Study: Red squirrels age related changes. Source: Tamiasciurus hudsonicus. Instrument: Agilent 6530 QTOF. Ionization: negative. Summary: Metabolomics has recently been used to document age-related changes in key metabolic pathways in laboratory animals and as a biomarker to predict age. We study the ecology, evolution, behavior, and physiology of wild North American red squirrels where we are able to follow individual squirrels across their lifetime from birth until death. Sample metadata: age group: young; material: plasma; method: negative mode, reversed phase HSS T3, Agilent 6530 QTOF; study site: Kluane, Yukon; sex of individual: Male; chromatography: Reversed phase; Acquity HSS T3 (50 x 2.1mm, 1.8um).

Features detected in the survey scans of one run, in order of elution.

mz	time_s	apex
624.313	1174	1.0e3
403.210	1175	1.1e3
265.852	1176	1.4e3
637.359	1176	1.2e3
232.914	1176	1.1e3
179.055	1176	1.1e3
498.288	1177	1.4e3
215.164	1177	2.5e3
553.303	1178	1.0e3
301.202	1178	1.5e3
580.326	1179	1.9e3
221.844	1179	1.1e3
242.945	1180	2.2e3
211.917	1180	1.1e3
281.863	1180	1.1e3
411.202	1181	3.7e3
333.207	1182	3.1e3
289.121	1183	1.3e3
165.894	1183	1.0e3
311.223	1183	5.9e3
317.212	1185	5.1e3
531.224	1185	2.4e3
437.217	1185	1.0e3
385.201	1185	1.6e3
207.928	1186	1.1e3
136.891	1187	1.2e3
180.973	1187	2.8e3
243.197	1188	2.0e3
523.329	1188	1.7e3
134.864	1188	1.9e3
279.866	1188	1.4e3
395.207	1189	1.9e3
279.196	1189	1.7e3
281.865	1189	1.0e3
119.908	1190	2.1e3
313.237	1191	2.0e3
233.155	1191	5.0e3
239.164	1192	2.1e3
164.926	1193	2.3e3
376.205	1193	2.3e3
207.052	1194	1.0e3
484.267	1195	1.9e3
287.611	1195	1.1e3
248.961	1196	1.8e3
179.057	1196	1.0e3
203.885	1196	1.1e3
267.196	1196	9.9e2
621.364	1198	4.1e3
345.168	1199	1.3e3
415.197	1201	1.1e3
301.091	1201	1.5e3
604.203	1202	3.1e3
651.485	1202	2.8e3
300.067	1202	1.8e3
640.181	1202	1.5e3
171.139	1202	1.3e3
611.291	1202	1.2e3
625.266	1202	1.0e3
542.334	1202	1.6e3
624.261	1202	1.3e3
289.123	1202	1.2e3
239.125	1202	1.2e3
614.234	1202	1.1e3
290.038	1203	1.9e3
271.065	1203	1.7e3
110.976	1204	1.9e3
495.261	1204	1.8e3
496.271	1204	1.1e3
483.242	1204	1.1e3
289.119	1205	1.2e3
136.893	1205	1.3e3
265.854	1206	1.3e3
397.223	1208	1.3e3
309.204	1208	1.1e3
279.867	1209	1.6e3
430.319	1209	2.3e3
242.949	1209	1.4e3
430.316	1210	2.0e3
134.864	1212	1.6e3
437.220	1212	1.4e3
265.851	1212	1.1e3
619.349	1212	1.1e3
437.216	1213	1.5e3
187.874	1213	1.1e3
247.170	1213	1.0e3
566.277	1213	4.3e3
277.146	1214	4.2e3
556.250	1214	1.5e3
209.833	1214	1.4e3
128.950	1214	1.0e3
309.206	1214	1.2e3
146.936	1214	1.1e3
567.306	1215	2.9e3
255.823	1215	1.8e3
235.858	1215	1.2e3
163.897	1215	2.6e3
311.222	1216	3.7e3
265.855	1216	1.1e3
248.962	1217	1.7e3
471.259	1217	1.3e3
289.123	1217	1.2e3
267.849	1217	1.1e3
233.862	1219	1.7e3
265.851	1220	1.2e3
391.286	1221	4.3e3
679.368	1221	9.9e2
283.190	1222	1.0e3
454.295	1223	2.3e3
397.222	1223	1.9e3
413.218	1224	4.1e3
490.273	1224	2.1e3
349.217	1224	1.6e3
381.227	1224	1.4e3
453.211	1225	3.4e3
160.842	1225	2.6e3
443.181	1225	1.4e3
146.934	1225	1.2e3
421.200	1225	1.2e3
449.219	1226	4.1e3
271.193	1226	1.6e3
288.218	1226	1.2e3
170.870	1227	1.0e3
161.045	1227	1.4e3
257.131	1228	3.5e3
129.936	1228	1.8e3
619.295	1229	1.2e3
609.364	1229	1.5e3
265.852	1229	1.4e3
165.894	1229	1.1e3
529.157	1230	1.3e3
529.152	1230	1.6e3
567.317	1231	4.2e3
475.306	1231	2.2e3
809.433	1231	2.3e3
500.289	1232	1.2e3
465.210	1232	3.5e3
455.182	1232	1.3e3
433.204	1232	1.2e3
211.917	1232	1.1e3
179.055	1232	1.1e3
465.213	1233	2.6e3
557.205	1233	1.3e3
271.833	1233	1.2e3
289.119	1233	1.1e3
235.858	1234	1.1e3
205.840	1235	3.4e3
667.405	1236	2.9e3
623.380	1237	4.2e3
407.279	1237	1.9e3
651.373	1237	1.2e3
317.212	1237	5.7e3
385.202	1237	1.6e3
178.976	1237	1.4e3
566.279	1239	1.7e3
243.195	1239	1.0e3
426.135	1239	4.2e3
136.894	1240	1.2e3
335.224	1241	4.1e3
315.247	1241	1.1e3
293.208	1242	1.6e3
459.273	1242	1.3e3
379.249	1242	1.1e3
265.856	1243	1.1e3
281.863	1245	1.0e3
269.839	1246	1.6e3
287.612	1246	1.2e3
271.835	1246	1.3e3
121.905	1247	1.1e3
119.908	1247	2.5e3
288.620	1248	4.2e3
257.820	1248	1.7e3
102.956	1248	2.6e3
441.210	1248	1.3e3
128.951	1248	1.0e3
217.866	1249	1.4e3
444.333	1250	3.4e3
207.052	1250	1.1e3
344.223	1252	1.0e3
253.181	1252	1.8e3
315.253	1253	4.4e3
635.343	1253	2.5e3
203.885	1253	1.2e3
365.233	1254	1.6e3
361.224	1254	1.3e3
146.935	1254	1.1e3
178.976	1255	1.1e3
287.610	1256	1.0e3
493.281	1256	2.4e3
481.272	1257	1.3e3
513.283	1258	1.0e3
470.294	1259	1.1e3
257.820	1259	1.1e3
470.285	1259	1.0e3
329.232	1259	1.0e3
584.357	1259	9.9e2
498.286	1260	2.6e3
201.889	1260	1.5e3
173.926	1260	2.1e3
241.182	1260	1.2e3
165.895	1260	1.1e3
